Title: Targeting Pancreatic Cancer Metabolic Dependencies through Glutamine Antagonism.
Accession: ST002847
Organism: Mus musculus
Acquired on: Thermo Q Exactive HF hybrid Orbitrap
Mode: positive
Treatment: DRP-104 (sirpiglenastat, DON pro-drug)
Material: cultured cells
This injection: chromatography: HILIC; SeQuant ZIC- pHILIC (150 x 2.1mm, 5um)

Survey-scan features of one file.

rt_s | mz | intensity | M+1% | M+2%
659 | 78.075 | 8.9e4 | - | -
659 | 104.929 | 6.4e4 | - | -
659 | 93.786 | 5.6e4 | - | -
660 | 72.056 | 2.6e5 | - | -
660 | 132.052 | 2.5e5 | - | -
660 | 132.136 | 2.4e5 | - | -
660 | 121.965 | 2.1e5 | - | -
660 | 78.051 | 1.9e5 | - | -
660 | 78.034 | 1.7e5 | - | -
660 | 627.155 | 1.4e5 | - | -
660 | 773.622 | 1.3e5 | - | -
660 | 93.765 | 7.6e4 | - | -
662 | 78.052 | 2.2e5 | - | -
662 | 78.007 | 2.2e5 | - | -
662 | 78.052 | 1.9e5 | - | -
662 | 121.966 | 1.8e5 | - | -
662 | 115.050 | 1.6e5 | - | -
662 | 78.035 | 1.3e5 | - | -
662 | 117.082 | 1.1e5 | - | -
662 | 78.047 | 1.0e5 | - | -
662 | 121.063 | 9.8e4 | - | -
663 | 84.045 | 2.1e5 | - | -
663 | 121.926 | 2.0e5 | - | -
663 | 117.076 | 1.9e5 | - | -
663 | 78.032 | 1.7e5 | - | -
663 | 178.058 | 1.7e5 | - | -
663 | 121.901 | 1.6e5 | - | -
663 | 137.046 | 1.2e5 | - | -
663 | 78.021 | 1.1e5 | - | -
663 | 542.067 | 1.0e5 | - | -
663 | 78.023 | 9.4e4 | - | -
663 | 87.056 | 9.4e4 | - | -
663 | 479.138 | 7.7e4 | - | -
663 | 216.752 | 6.4e4 | - | -
664 | 121.945 | 2.8e5 | - | -
664 | 487.696 | 2.6e5 | - | -
664 | 78.007 | 2.2e5 | - | -
664 | 121.946 | 2.1e5 | - | -
664 | 78.020 | 2.0e5 | - | -
664 | 78.043 | 1.9e5 | - | -
